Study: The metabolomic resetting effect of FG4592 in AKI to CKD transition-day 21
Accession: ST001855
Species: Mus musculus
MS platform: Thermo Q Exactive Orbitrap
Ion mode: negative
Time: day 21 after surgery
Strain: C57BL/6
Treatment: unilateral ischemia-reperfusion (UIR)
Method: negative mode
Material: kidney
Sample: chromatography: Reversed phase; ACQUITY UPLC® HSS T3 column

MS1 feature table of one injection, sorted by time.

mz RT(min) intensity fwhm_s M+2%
135.970 9.84 3.0e5 10 -
428.018 9.84 7.4e4 19 -
250.145 9.85 5.4e4 27 -
383.211 9.89 3.4e5 4 -
400.999 9.89 7.7e4 22 -
223.028 9.90 7.2e4 4 -
241.039 9.90 5.2e4 3 -
325.202 9.90 4.3e4 35 -
284.096 9.92 6.3e5 5 4
125.899 9.92 3.3e4 8 -
112.984 9.93 7.1e5 4 -
136.998 9.93 2.7e5 50 -
512.269 9.93 4.7e4 4 -
134.046 9.94 6.1e5 7 -
294.982 9.94 3.6e4 5 -
130.050 9.96 2.6e5 9 -
433.118 9.96 4.5e4 4 -
329.234 9.97 2.8e5 9 -
476.183 9.97 2.0e5 11 -
386.212 9.97 4.3e4 3 -
265.145 9.97 3.5e4 13 -
116.070 9.98 7.5e5 5 -
199.133 9.98 6.3e4 13 -
212.057 9.98 4.9e4 15 -
257.176 9.98 4.5e4 13 -
349.205 9.98 4.2e4 10 -
347.011 9.98 4.1e4 22 -
232.924 9.98 3.9e4 20 -
122.023 10.00 5.0e5 89 -
131.034 10.00 3.2e5 133 -
319.177 10.00 8.5e4 4 -
273.171 10.00 5.3e4 4 -
266.140 10.00 4.9e4 5 -
275.187 10.01 7.1e4 9 -
343.177 10.01 4.6e4 4 -
155.070 10.01 3.4e4 5 -
533.225 10.02 6.4e4 6 -
215.165 10.02 4.4e4 14 -
417.233 10.03 6.6e4 8 -
136.998 10.04 2.4e5 12 -
389.211 10.04 2.1e5 9 30
355.240 10.04 5.4e4 8 -
213.055 10.06 1.4e5 4 -
474.148 10.06 1.0e5 3 -
134.046 10.07 6.2e5 7 -
125.034 10.07 2.8e5 38 -
501.167 10.07 6.1e4 3 -
476.145 10.07 4.0e4 3 -
207.069 10.08 2.9e5 5 -
416.230 10.08 2.5e5 8 -
448.307 10.08 6.2e4 4 -
460.966 10.08 4.1e4 9 -
415.271 10.08 3.8e4 7 -
255.160 10.08 3.7e4 16 -
210.066 10.08 3.3e4 14 -
117.018 10.09 3.0e5 11 -
641.286 10.09 4.1e4 8 -
383.244 10.10 1.4e5 8 -
229.144 10.10 3.9e4 15 -
189.076 10.10 3.5e4 16 -
133.049 10.10 1.2e5 313 -
371.087 10.10 5.3e4 4 -
398.106 10.10 4.8e4 4 -
116.070 10.11 8.1e5 3 -
335.111 10.11 1.7e5 3 -
381.116 10.11 8.9e4 3 -
355.249 10.11 7.6e4 8 -
253.074 10.11 4.9e4 8 -
173.956 10.11 4.1e4 20 -
218.963 10.12 5.7e4 20 -
393.229 10.12 5.6e4 8 -
134.046 10.13 5.7e5 4 -
129.018 10.13 2.1e5 87 -
172.957 10.14 3.2e5 29 -
88.039 10.14 3.0e5 21 -
275.097 10.14 1.5e5 5 -
367.213 10.14 3.4e4 16 -
369.229 10.15 5.0e5 16 -
405.205 10.15 7.8e4 11 -
199.097 10.15 5.8e4 23 -
305.179 10.15 3.5e4 26 -
116.070 10.16 7.6e5 3 -
476.183 10.16 4.0e5 12 -
432.224 10.16 1.1e5 10 -
599.344 10.16 3.7e4 6 -
163.050 10.16 3.3e4 31 -
242.140 10.17 1.1e5 4 -
301.120 10.17 8.6e4 4 -
383.211 10.17 6.0e4 5 -
380.975 10.17 4.1e4 5 -
387.195 10.18 1.7e5 9 -
333.208 10.18 1.1e5 10 -
315.197 10.18 7.0e4 10 -
553.339 10.18 4.0e4 5 -
219.069 10.19 5.5e4 4 -
361.210 10.19 4.6e4 4 -
414.214 10.19 3.4e5 9 -
135.970 10.20 2.7e5 17 -
389.192 10.20 6.1e4 6 -
125.899 10.20 4.2e4 6 -
112.984 10.21 7.9e5 17 -
137.023 10.21 3.3e5 33 -
273.081 10.21 4.7e4 6 -
598.247 10.21 4.1e4 3 -
240.160 10.22 9.0e4 4 -
114.055 10.22 3.0e5 113 -
209.085 10.22 5.8e4 4 -
87.007 10.23 4.1e5 13 -
207.069 10.23 9.0e4 4 -
116.070 10.24 7.6e5 7 -
316.123 10.24 8.2e4 4 -
139.111 10.24 4.6e4 16 -
404.981 10.24 3.4e4 10 -
136.890 10.26 7.9e5 7 -
112.984 10.26 7.3e5 2 -
135.893 10.26 3.0e5 7 -
288.044 10.27 2.1e5 8 -
289.042 10.27 1.5e5 8 -
154.946 10.27 1.4e5 28 -
277.145 10.27 1.2e5 5 -
371.006 10.27 6.0e4 10 -
252.160 10.27 5.6e4 6 -
451.144 10.27 5.2e4 9 -
134.046 10.28 6.2e5 6 -
151.039 10.28 1.8e5 8 -
369.967 10.28 3.8e4 10 -
251.096 10.28 3.5e4 3 -
112.984 10.29 7.4e5 3 -
325.018 10.29 5.8e5 30 -
135.893 10.29 3.5e5 5 -
324.021 10.29 2.3e5 26 -
353.234 10.29 1.9e5 8 -
386.970 10.29 1.5e5 7 -
326.018 10.29 8.6e4 26 -
327.015 10.29 4.9e4 19 -
622.258 10.29 4.4e4 4 -
136.890 10.30 8.4e5 2 -
599.256 10.30 2.4e5 4 -
183.102 10.30 1.1e5 16 -
116.070 10.31 7.5e5 6 -
136.998 10.31 3.2e5 19 -
134.046 10.32 5.7e5 5 -
393.156 10.32 5.3e4 3 -
281.143 10.32 4.5e4 4 -
498.290 10.33 1.3e5 5 -
112.984 10.34 6.9e5 3 -
144.065 10.34 2.5e5 38 -
125.899 10.34 4.2e4 10 -
393.229 10.35 4.1e4 9 -
301.121 10.36 9.5e4 10 -
315.161 10.36 6.0e4 10 -
252.073 10.36 3.4e4 3 -
179.034 10.36 4.1e4 7 -
404.105 10.36 3.9e4 15 -
122.031 10.36 3.7e4 21 -
88.039 10.39 2.6e5 12 -
598.248 10.39 8.9e4 3 -
514.285 10.40 4.1e5 4 -
213.113 10.40 5.7e4 9 -
240.160 10.40 3.5e4 4 -
114.055 10.41 3.2e5 10 -
123.019 10.41 3.9e4 46 -
117.018 10.41 2.9e5 8 -
134.046 10.42 6.2e5 6 -
135.893 10.42 3.4e5 5 -
150.997 10.42 2.1e5 153 -
223.028 10.42 1.5e5 3 -
241.039 10.42 7.3e4 3 -
125.899 10.42 3.6e4 5 -
112.984 10.44 7.8e5 3 -
397.227 10.44 5.1e4 5 -
273.044 10.45 9.2e4 6 -
264.124 10.45 6.1e4 5 -
225.113 10.45 5.7e4 62 -
118.049 10.47 3.6e5 20 -
125.034 10.47 2.8e5 4 -
201.149 10.47 9.3e4 19 -
99.044 10.47 3.4e4 68 -
116.070 10.48 8.1e5 9 -
87.007 10.48 3.9e5 6 -
129.974 10.48 6.9e4 25 -
135.970 10.49 3.4e5 21 -
125.899 10.49 3.9e4 5 -
150.000 10.51 4.1e4 3 -
134.046 10.52 6.9e5 3 -
135.893 10.52 4.1e5 5 -
283.061 10.52 8.1e4 3 -
280.983 10.52 6.8e4 5 -
116.070 10.53 7.8e5 2 -
251.096 10.53 1.8e5 4 -
344.979 10.53 8.0e4 5 -
119.946 10.53 7.0e4 21 -
161.023 10.53 4.3e4 77 -
142.050 10.54 4.1e5 158 -
329.234 10.54 1.4e5 22 -
252.161 10.54 3.7e4 4 -
135.893 10.55 4.3e5 2 -
114.055 10.55 3.4e5 9 -
136.998 10.55 3.0e5 6 -
125.034 10.55 2.9e5 11 -
